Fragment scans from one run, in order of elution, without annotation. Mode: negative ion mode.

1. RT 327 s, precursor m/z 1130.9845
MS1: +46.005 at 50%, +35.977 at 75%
141.0153; 60.0 | 223.0171; 20.0 | 305.0129; 20.0 | 387.0297; 20.0 | 802.9259; 40.0 | 844.9663; 40.0 | 861.0080; 20.0 | 884.9374; 40.0
926.9357; 20.0 | 966.9516; 80.0 | 966.9997; 20.0 | 1008.9866; 40.0 | 1032.9165; 40.0 | 1048.9240; 80.0 | 1048.9558; 80.0 | 1049.0013; 40.0
1049.9618; 40.0 | 1130.9728; 100.0

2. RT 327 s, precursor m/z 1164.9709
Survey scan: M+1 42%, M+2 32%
141.0153; 23.2 | 305.0227; 15.5 | 633.0179; 15.5 | 738.9937; 31.0 | 820.9913; 85.6 | 836.9349; 15.5 | 836.9715; 31.0 | 837.0040; 15.5
879.0410; 15.5 | 903.0153; 77.9 | 918.9488; 23.2 | 918.9828; 78.0 | 984.9844; 38.5 | 1000.9952; 100.0 | 1001.0486; 30.8 | 1066.9996; 23.2
1082.9767; 44.3 | 1164.9690; 23.2

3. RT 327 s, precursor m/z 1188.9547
141.0153; 15.6 | 223.0066; 15.6 | 762.9515; 31.2 | 844.9581; 46.9 | 926.9742; 78.1 | 942.9269; 31.2 | 942.9873; 46.9 | 1008.9598; 78.1
1024.8937; 31.2 | 1024.9521; 100.0 | 1090.8892; 31.2 | 1090.9541; 62.5 | 1090.9958; 46.9 | 1106.9218; 88.9 | 1106.9733; 92.9 | 1107.9365; 31.2
1129.0786; 31.2 | 1188.9463; 77.7

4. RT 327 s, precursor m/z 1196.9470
141.0136; 50.0 | 305.0350; 50.0 | 387.0297; 50.0 | 868.9425; 50.0 | 950.9261; 50.0 | 1032.8442; 25.0 | 1032.8849; 25.0 | 1032.9346; 100.0
1033.9464; 25.0 | 1090.9819; 25.0 | 1114.8459; 25.0 | 1114.9163; 99.4 | 1114.9679; 99.4 | 1155.9462; 25.0

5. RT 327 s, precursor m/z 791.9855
59.0108; 13.2 | 141.0186; 100.0 | 223.0171; 53.0 | 300.0126; 13.2 | 305.0203; 26.5 | 328.9830; 13.2 | 381.0105; 13.2 | 387.0270; 13.2
410.9857; 13.2 | 568.0376; 13.2 | 704.9259; 13.2 | 786.9011; 13.2 | 786.9524; 13.2

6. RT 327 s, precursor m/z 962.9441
141.0153; 26.9 | 305.0178; 20.2 | 387.0132; 39.3 | 389.0282; 26.9 | 469.0219; 38.1 | 470.0236; 33.5 | 471.0386; 85.6 | 551.0172; 33.6
551.0402; 43.9 | 552.0335; 33.6 | 553.0244; 63.5 | 633.0285; 35.3 | 633.0533; 33.6 | 634.0400; 26.9 | 635.0311; 100.0 | 716.9561; 33.6
717.0463; 41.2 | 799.0247; 26.9

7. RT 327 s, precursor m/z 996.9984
59.0119; 17.0 | 141.0136; 100.0 | 142.0166; 11.3 | 223.0213; 22.6 | 305.0252; 28.3 | 387.0159; 17.0 | 469.0158; 11.3 | 469.0341; 22.6
471.0416; 11.3 | 552.0368; 11.3 | 553.0244; 11.3 | 635.0382; 11.3 | 712.9772; 11.3 | 717.0350; 11.3 | 772.9783; 17.0 | 854.9742; 17.0
876.9342; 11.3 | 876.9634; 17.0

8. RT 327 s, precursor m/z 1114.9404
141.0153; 20.8 | 305.0080; 6.9 | 305.0227; 13.9 | 387.0132; 13.9 | 469.0341; 20.8 | 551.0139; 6.9 | 553.0145; 6.9 | 633.0356; 6.9
635.0559; 6.9 | 786.9090; 6.9 | 868.9052; 55.7 | 868.9550; 13.9 | 869.9079; 6.9 | 950.8524; 6.9 | 950.9348; 63.3 | 951.8709; 6.9
1032.9210; 100.0 | 1033.9193; 13.9

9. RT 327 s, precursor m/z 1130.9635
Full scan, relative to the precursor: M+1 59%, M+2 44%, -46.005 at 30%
51.9710; 20.0 | 65.9693; 20.0 | 141.0120; 40.0 | 305.0203; 40.0 | 305.0325; 20.0 | 387.0242; 20.0 | 551.0172; 20.0 | 868.9094; 40.0
884.9374; 40.0 | 950.9391; 40.0 | 966.9297; 80.0 | 966.9866; 40.0 | 1032.9210; 60.0 | 1048.8966; 40.0 | 1048.9513; 100.0 | 1086.8783; 40.0
1114.9304; 40.0 | 1130.9491; 80.0

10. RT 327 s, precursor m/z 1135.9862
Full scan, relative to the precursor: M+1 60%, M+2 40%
141.0170; 100.0 | 305.0276; 80.0 | 386.9993; 20.0 | 387.0325; 60.0 | 469.0128; 40.0 | 469.0401; 40.0 | 551.0172; 40.0 | 633.0144; 20.0
633.0356; 40.0 | 715.0347; 40.0 | 715.0798; 20.0 | 797.0519; 40.0 | 807.9705; 20.0 | 821.0034; 20.0 | 821.9941; 20.0 | 889.0092; 40.0
889.9941; 40.0 | 971.9917; 60.0

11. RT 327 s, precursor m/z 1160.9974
48.0253; 7.7 | 48.0302; 7.7 | 48.0555; 30.7 | 59.0130; 15.3 | 141.0170; 60.2 | 223.0171; 38.3 | 305.0227; 100.0 | 387.0187; 38.3
469.0219; 30.7 | 551.0435; 15.3 | 876.9634; 23.0 | 958.9286; 15.3 | 958.9678; 38.3 | 958.9982; 15.3 | 1040.8799; 15.3 | 1040.9524; 30.7
1040.9888; 77.4 | 1078.9114; 15.3

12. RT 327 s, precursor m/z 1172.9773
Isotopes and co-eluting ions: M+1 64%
59.0130; 2.6 | 141.0136; 13.6 | 223.0213; 3.5 | 305.0227; 4.4 | 387.0214; 3.5 | 680.9545; 3.5 | 762.9592; 8.7 | 762.9980; 4.4
844.9500; 20.9 | 926.9571; 39.3 | 927.9499; 3.5 | 1008.9688; 100.0 | 1009.9644; 8.1 | 1010.0179; 2.6 | 1090.9680; 98.0 | 1091.9893; 7.3
1172.9728; 62.4

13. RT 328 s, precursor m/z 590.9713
141.0185; 100.0 | 142.0164; 2.9 | 181.0064; 5.7 | 223.0253; 52.8 | 246.9791; 15.5 | 263.0158; 32.6 | 263.0318; 14.2 | 284.0647; 5.7
285.0579; 2.9 | 305.0249; 19.0 | 305.0470; 8.6 | 328.9878; 64.0 | 329.9825; 2.9 | 345.0235; 23.8 | 345.0679; 2.9 | 366.0716; 5.7
410.9768; 8.6 | 411.0053; 8.6

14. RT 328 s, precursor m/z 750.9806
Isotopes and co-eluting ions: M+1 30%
59.0151; 14.2 | 141.0185; 100.0 | 223.0190; 3.6 | 305.0273; 7.1 | 328.9725; 7.1 | 328.9955; 10.7 | 362.9597; 3.6 | 368.9863; 3.6
410.9711; 10.7 | 410.9939; 3.6 | 444.9600; 3.6 | 444.9808; 3.6 | 450.9675; 3.6 | 450.9913; 3.6 | 526.9756; 10.7 | 532.9730; 3.6
608.9559; 3.6 | 608.9905; 7.1

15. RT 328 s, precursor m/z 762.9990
59.0118; 9.1 | 141.0168; 37.7 | 352.9481; 18.3 | 410.9882; 4.6 | 434.9131; 4.6 | 434.9483; 36.8 | 434.9893; 4.6 | 516.9470; 86.7
517.9443; 4.6 | 526.9886; 4.6 | 598.9589; 100.0 | 599.9326; 4.6 | 599.9601; 13.7 | 680.9503; 30.1 | 680.9869; 9.1 | 681.2253; 4.6

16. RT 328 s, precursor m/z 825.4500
141.0135; 9.4 | 305.0175; 4.7 | 410.9825; 9.4 | 434.9366; 4.7 | 492.9798; 4.7 | 497.0377; 4.7 | 516.9183; 4.7 | 516.9438; 9.4
516.9694; 9.4 | 598.9589; 14.1 | 599.9463; 4.7 | 616.9816; 4.7 | 680.9503; 4.7 | 681.9590; 4.7 | 825.4414; 100.0

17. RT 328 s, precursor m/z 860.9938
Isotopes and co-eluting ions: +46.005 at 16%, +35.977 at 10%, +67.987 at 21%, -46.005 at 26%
141.0202; 28.1 | 305.0323; 14.1 | 410.9768; 28.1 | 450.9764; 21.1 | 450.9973; 14.1 | 492.9829; 35.2 | 532.9794; 77.7 | 574.9939; 42.4
598.9589; 35.2 | 614.9798; 100.0 | 615.0077; 62.6 | 656.9686; 14.1 | 656.9902; 14.1 | 680.9503; 21.1 | 697.0012; 81.1 | 734.9534; 21.1
778.9976; 21.1 | 825.4374; 21.1

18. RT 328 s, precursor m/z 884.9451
141.0035; 24.0 | 141.0135; 60.0 | 387.0128; 12.0 | 410.9797; 24.0 | 474.9252; 12.0 | 492.9861; 12.0 | 497.0534; 24.0 | 516.9502; 12.0
579.0408; 24.0 | 598.9658; 24.0 | 614.9868; 36.0 | 638.9528; 100.0 | 680.9612; 24.0 | 704.9141; 24.0 | 720.8962; 24.0 | 720.9377; 59.7
802.9650; 86.3 | 825.4575; 24.0

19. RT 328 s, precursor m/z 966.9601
59.0107; 10.9 | 141.0168; 32.6 | 223.0148; 10.9 | 598.9349; 10.9 | 638.9315; 21.8 | 639.9442; 10.9 | 680.9393; 10.9 | 705.9067; 10.9
720.9491; 43.5 | 743.0322; 10.9 | 743.0820; 10.9 | 762.9468; 10.9 | 786.9280; 21.8 | 802.9451; 100.0 | 802.9929; 10.9 | 868.8879; 10.9
884.9534; 54.4 | 885.9526; 10.9

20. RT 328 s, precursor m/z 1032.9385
141.0152; 65.4 | 223.0148; 32.7 | 305.0052; 16.3 | 305.0249; 32.7 | 387.0156; 16.3 | 469.0062; 16.3 | 551.0001; 16.3 | 680.9393; 16.3
704.9215; 16.3 | 738.9968; 16.3 | 778.9780; 16.3 | 786.8807; 16.3 | 786.9162; 32.7 | 786.9398; 49.0 | 787.0778; 16.3 | 868.9376; 91.1
950.8906; 65.0 | 950.9122; 100.0

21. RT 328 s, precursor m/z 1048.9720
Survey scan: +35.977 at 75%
141.0102; 24.4 | 305.0273; 8.1 | 704.9252; 8.1 | 720.9377; 16.3 | 720.9717; 8.1 | 762.9546; 16.3 | 802.9371; 32.6 | 803.9607; 16.3
825.0700; 16.3 | 884.9157; 16.3 | 884.9450; 100.0 | 884.9784; 43.4 | 926.9776; 16.3 | 950.9036; 24.4 | 966.9114; 24.2 | 966.9551; 82.2
967.9603; 16.3 | 1048.9775; 16.3

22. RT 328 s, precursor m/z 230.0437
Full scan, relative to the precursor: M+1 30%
46.9977; 100.0 | 148.0334; 25.0

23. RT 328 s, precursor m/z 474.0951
128.0332; 11.1 | 130.0844; 11.1 | 141.0185; 55.6 | 143.9857; 11.1 | 146.0824; 77.0 | 212.0811; 11.1 | 228.0815; 100.0 | 228.1069; 11.1
267.0648; 11.1 | 287.0589; 11.1 | 310.0839; 11.1 | 311.0670; 11.1 | 393.0623; 11.1

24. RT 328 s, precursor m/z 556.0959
59.0161; 14.0 | 141.0118; 56.0 | 143.9874; 14.0 | 146.0807; 56.0 | 228.0836; 100.0 | 246.9857; 56.0 | 286.9661; 14.0 | 310.0913; 42.0
311.0620; 14.0 | 328.9725; 28.0 | 332.0021; 14.0 | 333.0526; 28.0 | 352.9428; 14.0 | 410.9626; 14.0 | 535.9973; 14.0

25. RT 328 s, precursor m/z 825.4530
141.0118; 4.3 | 142.0282; 8.6 | 305.0200; 4.3 | 334.0355; 4.3 | 352.9719; 4.3 | 434.9541; 8.6 | 498.0532; 4.3 | 516.9630; 4.3
532.9697; 4.3 | 580.0421; 4.3 | 662.0675; 4.3 | 744.0284; 4.3 | 825.4495; 100.0

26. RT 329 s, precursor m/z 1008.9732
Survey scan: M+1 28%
59.0151; 4.8 | 141.0168; 19.3 | 223.0211; 4.8 | 305.0224; 4.8 | 387.0211; 4.8 | 598.9486; 14.7 | 680.9576; 47.3 | 681.9260; 4.8
762.9197; 19.5 | 762.9624; 80.1 | 763.9524; 4.8 | 825.4252; 12.1 | 825.4616; 7.3 | 844.9573; 100.0 | 845.9665; 7.3 | 926.9819; 76.3
1008.9589; 14.7 | 1008.9767; 17.2

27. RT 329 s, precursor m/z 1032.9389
141.0168; 67.0 | 223.0106; 10.7 | 305.0249; 32.2 | 469.0245; 21.5 | 598.9555; 10.7 | 680.9356; 10.7 | 680.9612; 21.5 | 704.9028; 21.5
704.9290; 21.5 | 705.1118; 21.5 | 762.9546; 21.5 | 786.8925; 10.7 | 786.9241; 43.0 | 844.9451; 21.5 | 844.9737; 21.5 | 868.8589; 21.5
868.9252; 73.1 | 950.9252; 100.0

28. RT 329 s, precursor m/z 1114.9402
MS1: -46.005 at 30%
141.0168; 25.0 | 142.0198; 8.3 | 223.0211; 16.7 | 305.0151; 8.3 | 387.0238; 8.3 | 661.0339; 8.3 | 786.9162; 16.7 | 786.9438; 16.7
787.1369; 8.3 | 868.8837; 16.7 | 868.9252; 33.4 | 950.9079; 72.2 | 950.9469; 99.6 | 1032.9246; 100.0 | 1032.9923; 24.9 | 1033.9364; 25.0
1073.9130; 16.7 | 1114.9387; 68.4

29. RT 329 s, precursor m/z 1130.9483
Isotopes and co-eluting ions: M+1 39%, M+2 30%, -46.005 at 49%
51.9527; 18.9 | 141.0135; 37.8 | 305.0298; 37.8 | 387.0211; 18.9 | 802.1012; 18.9 | 802.9172; 18.9 | 844.9614; 18.9 | 884.8948; 18.9
884.9324; 56.7 | 950.9209; 37.8 | 966.9114; 37.8 | 966.9420; 75.2 | 967.0119; 37.8 | 1032.9562; 56.7 | 1048.8911; 37.8 | 1048.9093; 56.3
1048.9594; 100.0 | 1048.9912; 75.2

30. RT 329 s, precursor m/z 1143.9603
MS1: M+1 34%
43.0279; 33.3 | 55.9914; 33.3 | 71.0355; 33.3 | 86.9480; 33.3 | 86.9742; 66.7 | 141.0102; 100.0 | 141.0269; 33.3 | 223.0211; 66.7
305.0151; 33.3 | 897.9589; 33.3 | 898.0136; 33.3 | 979.9406; 33.3 | 980.0329; 33.3 | 1020.9515; 33.3 | 1061.8871; 33.3 | 1061.9283; 33.3
1062.9497; 33.3 | 1102.9366; 66.7

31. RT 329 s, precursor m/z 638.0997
141.0168; 29.5 | 212.0524; 9.8 | 223.0210; 19.7 | 228.0793; 100.0 | 286.9731; 19.7 | 305.0149; 19.7 | 310.0837; 29.5 | 310.1085; 9.8
328.9622; 9.8 | 328.9800; 19.7 | 330.9889; 9.8 | 331.9891; 9.8 | 333.0499; 9.8 | 368.9780; 29.5 | 392.0933; 29.5 | 410.9823; 19.7
412.9816; 19.7 | 415.0487; 19.7

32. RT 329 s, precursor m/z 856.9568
141.0151; 100.0 | 223.0147; 50.0 | 223.0231; 25.0 | 305.0223; 25.0 | 362.9782; 25.0 | 364.9620; 25.0 | 365.0237; 25.0 | 387.0320; 50.0
434.9393; 25.0 | 446.9717; 25.0 | 447.0252; 25.0 | 469.0395; 25.0 | 528.9772; 50.0 | 528.9933; 25.0 | 598.9139; 25.0 | 598.9346; 50.0
680.9316; 50.0 | 680.9426; 50.0

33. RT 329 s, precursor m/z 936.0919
141.0184; 100.0 | 305.0223; 26.2 | 387.0320; 26.2 | 444.0829; 26.2 | 444.9776; 26.2 | 444.9954; 26.2 | 469.0304; 26.2 | 526.0726; 26.2
526.9851; 39.4 | 551.0328; 39.4 | 608.0682; 39.4 | 608.9902; 39.4 | 690.0995; 39.4 | 690.9636; 39.4 | 713.0025; 52.5 | 772.9929; 52.5
794.9655; 52.5 | 855.0018; 39.4

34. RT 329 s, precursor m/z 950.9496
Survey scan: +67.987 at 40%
59.0118; 26.9 | 141.0218; 53.9 | 223.0231; 17.9 | 305.0149; 17.9 | 410.9909; 9.0 | 442.0598; 9.0 | 574.9936; 17.9 | 704.9212; 35.9
705.9363; 26.9 | 786.9316; 81.6 | 786.9631; 26.9 | 787.8976; 17.9 | 787.9213; 17.9 | 788.0041; 17.9 | 868.9124; 100.0 | 869.9150; 17.9
891.4019; 26.9 | 950.9378; 17.9

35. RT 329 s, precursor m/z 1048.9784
51.9821; 16.8 | 141.0184; 99.2 | 305.0247; 16.8 | 387.0264; 16.8 | 661.0480; 16.8 | 720.9337; 16.8 | 802.9288; 62.0 | 802.9526; 42.0
803.0084; 16.8 | 825.0455; 16.8 | 825.1221; 16.8 | 868.9289; 25.2 | 868.9579; 16.8 | 884.9739; 66.0 | 950.8945; 16.8 | 950.9291; 25.2
966.8541; 16.8 | 966.9678; 100.0

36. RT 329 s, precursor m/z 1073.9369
59.0129; 29.8 | 141.0168; 100.0 | 223.0105; 14.9 | 305.0100; 14.9 | 387.0043; 14.9 | 387.0237; 14.9 | 551.0131; 14.9 | 664.0210; 14.9
715.0450; 14.9 | 720.9337; 14.9 | 730.9929; 14.9 | 850.0375; 29.8 | 932.0065; 29.8 | 950.9118; 29.8 | 991.8878; 44.7 | 991.9144; 44.7
992.0206; 29.8 | 1013.9904; 29.8

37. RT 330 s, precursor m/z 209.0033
44.9984; 50.0 | 59.0172; 100.0

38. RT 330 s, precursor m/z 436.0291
59.0140; 23.4 | 63.9613; 4.0 | 64.9687; 4.0 | 108.0112; 80.4 | 141.0184; 100.0 | 145.9651; 15.9 | 146.0857; 11.9 | 190.0160; 97.3
190.0683; 4.0 | 228.0877; 7.9

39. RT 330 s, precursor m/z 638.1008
108.0053; 22.3 | 141.0101; 33.5 | 145.9634; 11.2 | 190.0121; 44.7 | 212.0524; 22.3 | 223.0168; 22.3 | 228.0835; 100.0 | 228.1111; 11.2
305.0272; 11.2 | 310.0862; 33.5 | 310.1035; 11.2 | 311.0966; 11.2 | 328.9953; 11.2 | 392.0878; 22.3 | 392.9341; 11.2 | 393.0705; 22.3
410.9852; 33.5 | 415.0516; 22.3

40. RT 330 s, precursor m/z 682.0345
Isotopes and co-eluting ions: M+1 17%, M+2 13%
141.0184; 100.0 | 142.0181; 8.2 | 190.0179; 41.0 | 223.0252; 41.0 | 223.0378; 8.2 | 246.9723; 8.2 | 263.0020; 8.2 | 272.0199; 32.8
305.0198; 81.2 | 328.9749; 24.6 | 354.0099; 45.3 | 354.0258; 98.4 | 387.0347; 32.8 | 410.9567; 16.4 | 410.9852; 32.8 | 434.9539; 24.6
435.9450; 24.6 | 436.0359; 32.8

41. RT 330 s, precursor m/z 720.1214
59.0129; 25.0 | 141.0151; 100.0 | 190.0179; 50.0 | 212.0503; 25.0 | 223.0210; 25.0 | 228.0877; 75.0 | 228.1026; 25.0 | 305.0247; 50.0
310.0912; 75.0 | 354.0232; 50.0 | 376.0508; 50.0 | 387.0292; 75.0 | 390.9978; 25.0 | 392.1017; 75.0 | 392.9257; 25.0 | 474.9342; 75.0
497.0500; 50.0 | 556.9263; 75.0

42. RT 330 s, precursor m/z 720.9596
141.0151; 50.0 | 212.0810; 25.0 | 228.0856; 75.0 | 229.0947; 25.0 | 305.0223; 25.0 | 306.0268; 25.0 | 310.9974; 25.0 | 366.0419; 50.0
387.0126; 25.0 | 392.0739; 25.0 | 392.9870; 25.0 | 393.0566; 50.0 | 393.0789; 75.0 | 415.0430; 100.0 | 434.9451; 50.0 | 474.9373; 75.0
497.0563; 100.0 | 556.9363; 75.0

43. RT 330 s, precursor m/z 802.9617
141.0218; 60.0 | 223.0252; 20.0 | 333.0448; 20.0 | 377.0624; 20.0 | 392.0739; 20.0 | 392.9285; 40.0 | 415.0430; 20.0 | 434.9334; 20.0
474.9281; 20.0 | 475.0782; 40.0 | 476.0403; 20.0 | 497.0626; 100.0 | 556.9429; 40.0 | 579.0575; 60.0 | 598.9587; 40.0 | 638.9490; 80.0
680.9463; 40.0 | 720.9449; 40.0

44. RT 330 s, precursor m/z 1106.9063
141.0168; 61.5 | 143.9874; 15.4 | 223.0168; 15.4 | 762.9388; 30.8 | 762.9854; 30.8 | 844.9447; 61.5 | 844.9692; 46.1 | 860.9285; 30.8
861.0027; 30.8 | 926.9387; 76.6 | 926.9601; 100.0 | 927.0029; 61.5 | 942.9428; 87.9 | 1008.9094; 30.8 | 1008.9451; 61.5 | 1008.9852; 76.6
1024.9373; 82.8 | 1106.9203; 30.8

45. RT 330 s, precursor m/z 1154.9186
141.0134; 25.0 | 223.0210; 25.0 | 305.0223; 50.0 | 387.0016; 25.0 | 551.0131; 25.0 | 647.0120; 25.0 | 827.0445; 25.0 | 926.9943; 25.0
942.9213; 25.0 | 974.8750; 25.0 | 990.9012; 50.0 | 990.9277; 100.0 | 990.9764; 25.0 | 991.1002; 25.0 | 991.1268; 25.0 | 1013.0152; 25.0
1072.9043; 75.0 | 1154.9177; 50.0

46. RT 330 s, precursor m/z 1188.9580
141.0134; 15.3 | 305.0272; 15.3 | 762.9504; 15.3 | 844.9611; 30.7 | 860.9449; 30.7 | 926.9515; 30.7 | 926.9772; 30.7 | 942.9127; 15.3
942.9385; 30.7 | 1008.9719; 61.3 | 1024.9463; 100.0 | 1024.9688; 30.7 | 1090.9015; 30.7 | 1090.9573; 76.3 | 1090.9897; 46.0 | 1106.8549; 30.7
1106.9576; 86.9 | 1188.9591; 90.1

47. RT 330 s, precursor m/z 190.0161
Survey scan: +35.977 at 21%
59.0129; 4.1 | 63.9635; 100.0 | 64.9721; 16.5 | 108.0112; 12.4 | 108.0214; 4.1

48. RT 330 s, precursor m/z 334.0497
59.0140; 21.9 | 88.0388; 100.0 | 141.0168; 3.7 | 170.0410; 33.0

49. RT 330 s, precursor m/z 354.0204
59.0129; 24.6 | 63.9646; 14.0 | 64.9721; 5.1 | 88.0388; 23.8 | 108.0126; 100.0 | 141.0185; 15.7 | 145.9686; 6.8 | 170.0355; 3.4
190.0179; 9.7

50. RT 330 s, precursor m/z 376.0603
59.0150; 4.5 | 108.0155; 7.5 | 128.0347; 3.0 | 130.0523; 100.0 | 130.0892; 21.1 | 141.0201; 7.5 | 145.9668; 6.0 | 190.0101; 3.0
212.0094; 3.0 | 212.0504; 19.7 | 212.0872; 3.0

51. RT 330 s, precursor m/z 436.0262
59.0129; 17.4 | 63.9590; 4.3 | 64.9710; 8.7 | 108.0126; 68.9 | 130.0491; 12.3 | 130.0779; 2.2 | 130.0876; 2.2 | 141.0151; 100.0
145.9635; 4.3 | 190.0179; 81.6 | 190.9993; 2.2 | 212.0422; 4.3 | 212.0585; 4.3 | 272.0222; 2.2 | 354.2003; 2.2

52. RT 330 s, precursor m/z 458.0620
59.0140; 2.8 | 130.0491; 47.1 | 130.0876; 11.2 | 141.0151; 18.7 | 210.9999; 3.7 | 212.0565; 100.0 | 212.0892; 9.5

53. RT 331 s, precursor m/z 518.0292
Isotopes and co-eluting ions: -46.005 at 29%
59.0140; 5.9 | 108.0126; 19.7 | 130.0491; 16.1 | 141.0151; 100.0 | 190.0121; 64.5 | 212.0483; 29.2 | 212.0954; 5.9 | 223.0189; 5.9
270.9387; 3.9 | 272.0176; 5.9

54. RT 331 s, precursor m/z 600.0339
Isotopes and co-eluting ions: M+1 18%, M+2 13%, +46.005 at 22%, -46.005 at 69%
59.0129; 8.3 | 108.0082; 11.1 | 141.0134; 100.0 | 190.0160; 38.3 | 191.0187; 2.8 | 212.0422; 2.8 | 223.0231; 30.1 | 271.9921; 2.8
272.0176; 17.0 | 272.0755; 2.8 | 305.0223; 15.4 | 352.9374; 2.8 | 353.9386; 2.8 | 354.0205; 16.8 | 387.0182; 5.5 | 434.9510; 5.5
435.9509; 2.8 | 436.0213; 2.8

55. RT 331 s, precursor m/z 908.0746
141.0185; 26.4 | 170.0392; 10.6 | 212.0626; 10.6 | 223.0252; 10.6 | 305.0199; 38.1 | 334.0405; 21.1 | 387.0265; 48.8 | 416.0541; 74.3
469.0182; 37.7 | 469.0365; 15.8 | 498.0530; 70.5 | 551.0197; 21.1 | 580.0385; 91.8 | 662.0600; 100.0 | 744.0511; 15.8 | 744.0740; 21.1
744.8945; 15.8 | 848.4119; 21.1

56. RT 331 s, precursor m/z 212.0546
68.0522; 4.7 | 71.0129; 2.8 | 78.9605; 3.8 | 84.0468; 12.0 | 88.0415; 2.8 | 128.0331; 34.5 | 130.0507; 100.0 | 130.0892; 2.8

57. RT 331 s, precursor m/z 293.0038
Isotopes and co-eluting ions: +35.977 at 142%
59.0140; 3.5 | 78.9568; 33.1 | 88.0375; 3.5 | 96.9679; 14.5 | 120.9660; 2.4 | 128.0411; 2.4 | 130.0491; 2.4 | 138.9785; 29.3
162.9809; 4.7 | 192.9871; 3.5 | 211.0040; 100.0 | 241.0069; 2.4

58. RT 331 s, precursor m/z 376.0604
59.0150; 5.7 | 108.0097; 3.9 | 128.0315; 3.1 | 130.0523; 100.0 | 130.0908; 3.9 | 141.0201; 3.9 | 211.0040; 3.9 | 212.0053; 3.9
212.0483; 17.0 | 212.0892; 2.3

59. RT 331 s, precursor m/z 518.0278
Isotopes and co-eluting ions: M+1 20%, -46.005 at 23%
59.0107; 9.2 | 88.0415; 9.2 | 108.0141; 12.3 | 113.0289; 3.1 | 130.0491; 63.9 | 141.0185; 71.8 | 142.0164; 3.1 | 145.9668; 3.1
170.0428; 6.1 | 190.0140; 78.9 | 212.0094; 3.1 | 212.0524; 100.0 | 212.0974; 6.1 | 223.0210; 6.1 | 272.0130; 6.1 | 272.0593; 3.1
272.0732; 3.1 | 272.0894; 3.1

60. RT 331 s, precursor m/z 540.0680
88.0401; 4.9 | 130.0491; 20.5 | 130.0860; 3.2 | 141.0168; 39.9 | 170.0428; 70.8 | 199.0679; 39.7 | 211.0061; 3.2 | 212.0524; 100.0
213.0562; 3.2 | 223.0210; 3.2 | 252.0394; 8.1 | 281.0767; 6.5 | 292.9909; 4.9 | 294.0043; 4.9 | 294.0525; 9.7 | 294.0887; 3.2
324.9706; 3.2 | 376.0618; 4.9

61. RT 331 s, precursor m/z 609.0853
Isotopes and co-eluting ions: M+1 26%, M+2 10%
88.0415; 7.3 | 141.0185; 20.2 | 170.0428; 100.0 | 171.0466; 2.4 | 199.0679; 30.3 | 212.0524; 6.4 | 223.0147; 3.9 | 252.0439; 26.1
281.0720; 17.4 | 305.0199; 3.0 | 334.0533; 16.0 | 362.9676; 2.4 | 363.0666; 16.1 | 416.0427; 2.4 | 445.0784; 3.9 | 445.0992; 2.4

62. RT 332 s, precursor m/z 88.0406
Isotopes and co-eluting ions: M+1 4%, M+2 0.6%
40.0204; 100.0 | 45.0022; 100.0

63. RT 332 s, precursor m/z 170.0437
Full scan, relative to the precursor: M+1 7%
59.0140; 11.8 | 88.0415; 100.0

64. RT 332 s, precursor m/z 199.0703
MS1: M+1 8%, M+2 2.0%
88.0402; 100.0

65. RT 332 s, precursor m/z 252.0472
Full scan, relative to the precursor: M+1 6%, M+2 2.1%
59.0140; 12.6 | 88.0402; 100.0

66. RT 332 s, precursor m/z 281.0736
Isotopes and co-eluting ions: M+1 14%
88.0402; 100.0

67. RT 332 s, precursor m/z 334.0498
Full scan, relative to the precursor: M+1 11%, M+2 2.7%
59.0129; 14.2 | 88.0402; 100.0 | 141.0185; 6.0 | 170.0429; 21.6

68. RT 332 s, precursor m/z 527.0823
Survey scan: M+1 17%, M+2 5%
88.0402; 34.5 | 141.0169; 10.5 | 170.0448; 100.0 | 199.0700; 94.7 | 252.0418; 5.0 | 281.0674; 7.0

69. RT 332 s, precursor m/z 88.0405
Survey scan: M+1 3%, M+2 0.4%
44.9984; 50.0 | 88.0389; 100.0

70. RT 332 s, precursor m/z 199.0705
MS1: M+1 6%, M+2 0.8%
88.0402; 100.0

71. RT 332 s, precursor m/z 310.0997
88.0402; 100.0 | 199.0681; 5.8

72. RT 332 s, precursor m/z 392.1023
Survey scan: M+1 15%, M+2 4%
88.0402; 100.0 | 170.0411; 11.2 | 199.0681; 43.8

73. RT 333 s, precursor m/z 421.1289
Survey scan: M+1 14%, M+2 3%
88.0402; 100.0 | 199.0681; 92.8

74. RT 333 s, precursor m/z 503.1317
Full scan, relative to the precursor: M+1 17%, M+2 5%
88.0402; 25.2 | 170.0448; 13.2 | 199.0700; 100.0

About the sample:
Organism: Homo sapiens
MS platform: ABI Sciex 6600 TripleTOF
Genotype: wild type
Strain: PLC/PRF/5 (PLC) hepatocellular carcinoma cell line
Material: Cultured cells
Run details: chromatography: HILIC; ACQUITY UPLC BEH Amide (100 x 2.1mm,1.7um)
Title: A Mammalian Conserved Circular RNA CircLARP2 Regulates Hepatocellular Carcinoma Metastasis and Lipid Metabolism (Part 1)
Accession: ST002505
